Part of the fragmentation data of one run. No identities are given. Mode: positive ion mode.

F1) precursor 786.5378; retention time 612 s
137.0590 5
184.0730 100
277.1789 5
659.5978 27
660.5983 10
786.5386 61

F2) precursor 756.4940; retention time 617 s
95.0864 5
184.0741 100
185.0754 13
317.2477 7
373.2729 9
571.4761 9
629.5101 5
631.5637 4
756.4922 92

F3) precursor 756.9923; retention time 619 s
87.0435 7
184.0736 84
317.2498 5
475.2897 4
571.4712 8
572.4798 3
629.5173 8
733.4847 4
733.9891 4
755.4579 10
756.9929 100

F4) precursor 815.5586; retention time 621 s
117.0872 3
184.0745 3
337.1036 7
447.2957 3
505.3369 4
563.3786 4
687.6307 8
688.6356 3
813.5399 3
815.5608 100

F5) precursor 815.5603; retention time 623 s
337.2746 2
563.3745 2
621.4163 2
687.6220 5
688.6435 2
813.5413 2
815.5590 100

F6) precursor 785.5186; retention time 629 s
95.0869 4
184.0735 61
198.9700 7
533.3241 3
591.3864 3
649.4203 3
659.5977 31
660.6023 16
661.6060 6
762.5109 4
763.0072 3
785.5128 100

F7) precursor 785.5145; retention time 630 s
95.0847 3
184.0731 49
185.0771 5
198.9740 10
337.2758 4
397.3627 3
417.2489 5
596.4821 2
659.5961 32
660.6005 16
661.5986 3
763.0086 3
763.5140 4
785.5123 100

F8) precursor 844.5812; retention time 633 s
175.1333 2
184.0705 5
337.1696 2
389.2565 2
595.4763 3
615.4976 6
617.5093 3
659.5925 3
660.6161 2
701.6466 2
787.4557 3
795.5447 2
842.5055 2
844.5806 100

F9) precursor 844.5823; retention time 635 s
184.0682 3
244.1661 2
337.1662 2
389.2535 2
447.2954 2
505.3414 3
615.5016 2
616.5029 2
659.6005 3
660.6074 2
787.4557 2
844.5793 100

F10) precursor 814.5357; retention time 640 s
87.0459 3
417.2517 3
475.2910 3
533.3291 4
534.3305 3
571.4605 3
591.5045 5
649.4160 3
685.6097 4
687.6284 9
814.5339 100

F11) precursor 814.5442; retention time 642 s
337.1047 5
591.5046 11
597.4696 5
685.5999 5
687.6226 10
688.6293 5
814.5362 100

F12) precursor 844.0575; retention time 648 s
124.0879 5
417.2450 4
475.2858 5
533.3367 3
563.2283 2
591.3752 3
597.4861 10
598.4941 5
649.4156 3
659.5969 2
765.4969 2
820.5514 2
823.5453 2
844.0573 100

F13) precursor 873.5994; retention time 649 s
592.2731 3
593.2763 7
597.4903 3
687.6197 6
870.5788 7
873.6012 100

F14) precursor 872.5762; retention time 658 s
87.0433 2
99.0817 2
417.2452 3
475.2983 2
533.3261 3
591.3698 4
597.4960 2
649.4116 2
650.4281 2
707.4550 2
765.4919 2
850.0748 2
870.6084 2
872.5759 100

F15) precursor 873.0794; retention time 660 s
417.2553 3
475.2824 3
533.3309 2
591.3662 3
592.3773 2
597.4992 2
598.4977 2
649.4066 2
707.4591 3
708.4653 2
765.4882 3
870.0959 2
870.3917 3
873.0768 100

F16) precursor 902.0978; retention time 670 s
87.0444 2
99.0780 2
200.1254 3
417.2473 3
475.2907 2
533.3348 2
649.4080 3
707.4606 2
765.4984 2
823.5388 2
878.6027 2
899.1234 2
899.6296 2
902.0993 100

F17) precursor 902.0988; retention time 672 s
99.0797 2
200.1184 2
475.2813 3
476.2870 2
533.3303 3
591.3766 4
597.4771 2
649.4174 2
707.4574 2
766.5127 2
879.0751 2
899.6237 4
902.0960 100

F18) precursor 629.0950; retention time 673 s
563.3837 5
629.0938 100

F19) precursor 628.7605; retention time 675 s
625.3109 5
628.7595 100

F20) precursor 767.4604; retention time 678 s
148.9998 4
184.0707 4
195.0025 16
323.1951 11
325.2109 9
465.2424 5
467.2531 4
487.2200 9
489.2307 7
597.4914 15
598.4983 9
765.4631 14
765.6107 4
767.4594 100

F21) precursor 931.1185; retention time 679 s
115.0762 2
417.2495 3
475.2866 4
591.3752 3
707.4453 3
745.4788 2
765.5024 4
767.4623 10
768.4666 4
823.5282 2
928.1313 3
928.6441 3
929.1416 2
931.1213 100

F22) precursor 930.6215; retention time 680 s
200.1199 2
206.1395 2
417.2525 2
533.3291 2
591.3671 2
649.4009 3
707.4567 2
708.4489 2
765.4700 2
767.4554 6
823.5447 3
928.1417 2
928.6530 2
930.6179 100

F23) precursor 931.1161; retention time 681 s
200.1218 2
417.2469 3
475.2953 3
533.3340 3
592.3776 2
649.4210 4
765.4974 3
767.4601 8
768.4764 2
823.5253 2
881.5826 2
907.6205 2
929.1465 2
931.1215 100

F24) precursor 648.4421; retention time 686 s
337.1046 16
338.1098 5
648.4395 100

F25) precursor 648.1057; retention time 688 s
337.1023 9
632.0839 3
648.1025 100

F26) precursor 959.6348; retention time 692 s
99.0789 2
115.0775 2
200.1231 2
533.3264 2
591.3678 3
649.4177 3
650.4175 3
707.4482 2
765.4901 3
957.1654 2
959.6397 100

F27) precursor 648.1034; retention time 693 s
337.1063 11
452.7948 3
632.0887 4
632.7600 3
648.1031 100

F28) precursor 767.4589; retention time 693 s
170.9769 8
195.0055 8
323.1988 9
325.2129 8
465.2369 7
467.2549 5
487.2260 9
489.2355 9
490.2360 4
597.4879 6
765.4667 9
767.4586 100

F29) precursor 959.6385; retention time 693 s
157.1187 2
341.1907 2
417.2455 3
475.2867 3
649.4109 3
707.4548 2
765.4894 3
881.5821 3
957.6660 3
959.6398 100

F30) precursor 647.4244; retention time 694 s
337.1063 19
487.3272 6
632.4255 8
632.7461 5
647.4246 100

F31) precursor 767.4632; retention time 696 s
170.9797 4
195.0021 5
323.1984 7
325.2086 3
465.2374 6
467.2597 4
487.2211 5
489.2373 6
597.5084 2
598.4848 3
706.6215 2
765.4523 7
767.4630 100

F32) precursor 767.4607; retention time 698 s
170.9791 6
195.0033 7
323.1946 8
325.2164 4
465.2349 6
467.2505 3
487.2172 6
489.2354 6
597.4946 3
598.4894 2
765.4452 9
767.4592 100

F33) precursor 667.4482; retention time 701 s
646.4310 5
651.4446 7
651.7665 6
667.4440 100

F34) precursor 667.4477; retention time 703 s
200.1182 2
409.2744 3
467.3084 2
533.3278 3
648.6358 3
651.4498 4
651.7743 6
652.1024 4
667.4469 100

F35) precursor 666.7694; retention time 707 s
409.2662 5
417.2451 4
438.2909 4
563.3752 5
651.4320 7
652.0982 5
666.7723 100

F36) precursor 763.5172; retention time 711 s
101.0709 100
102.0719 4
195.0041 5
323.1922 9
325.2101 4
465.2449 6

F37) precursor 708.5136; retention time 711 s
148.9972 14
439.2018 15
495.2661 63
496.2628 16
497.2758 8
551.3276 100
552.3287 24
581.4510 10
607.3917 88
608.3961 52
663.4556 95
664.4598 41
665.4456 11
708.5060 8

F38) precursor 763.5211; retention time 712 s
101.0711 100
102.0744 7
323.1916 4
487.2169 5
593.4452 4

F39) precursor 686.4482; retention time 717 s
394.2387 3
475.2870 3
559.5225 6
591.3701 2
670.7924 5
671.1124 5
671.4448 4
671.7875 4
683.3853 3
686.4489 100

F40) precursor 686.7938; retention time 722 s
510.8354 3
539.3553 3
559.4778 4
671.1063 6
671.4504 4
686.7968 100

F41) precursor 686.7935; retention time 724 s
670.7717 3
671.1102 4
686.7990 100

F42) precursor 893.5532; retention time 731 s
539.2427 100
540.2460 36
541.2476 6
583.2323 4
615.2589 28
616.2638 11
893.5536 44

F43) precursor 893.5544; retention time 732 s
539.2415 100
540.2456 35
541.2447 6
583.2315 4
614.2535 4
615.2567 29
616.2598 12
893.5558 42

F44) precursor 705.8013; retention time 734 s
148.9947 4
533.3334 3
559.4756 3
581.4516 3
582.4630 3
597.3900 3
690.4577 4
690.7987 3
705.7991 100

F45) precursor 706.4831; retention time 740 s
148.9981 15
690.1384 8
690.4347 6
690.7887 12
703.6210 6
706.4811 100

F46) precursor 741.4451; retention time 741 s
148.9990 30
170.9792 9
299.1987 10
323.1981 6
463.2245 10
465.2410 10
467.2425 5
597.4908 20
598.5029 8
617.4482 4
619.4673 22
620.4857 4
741.4430 100

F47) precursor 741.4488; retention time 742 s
148.9972 26
170.9712 5
299.1978 7
323.1905 7
441.2349 5
463.2188 10
465.2363 8
466.2410 4
467.2502 5
487.2195 7
597.4879 9
619.4711 18
620.4785 5
741.4442 100

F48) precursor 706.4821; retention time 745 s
581.4590 5
706.4832 100

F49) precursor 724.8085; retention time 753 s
148.9973 25
597.4852 26
685.4348 24
686.4393 9
706.4843 12
709.8106 11
710.1411 9
721.4672 24
722.4733 9
724.8085 100

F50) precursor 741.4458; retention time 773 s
148.9990 30
170.9831 4
226.9514 4
299.1941 10
441.2461 6
463.2192 16
465.2396 6
487.2200 7
597.4858 7
603.0702 5
619.4705 21
620.4750 7
728.8189 4
741.4420 100

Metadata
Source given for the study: food metagenome
MS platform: maXis
Method: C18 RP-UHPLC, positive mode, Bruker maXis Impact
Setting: food
Food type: Lettuce_arugula_raw
Extract: ethanol
Material: Garden Arugula (from seed)
Project: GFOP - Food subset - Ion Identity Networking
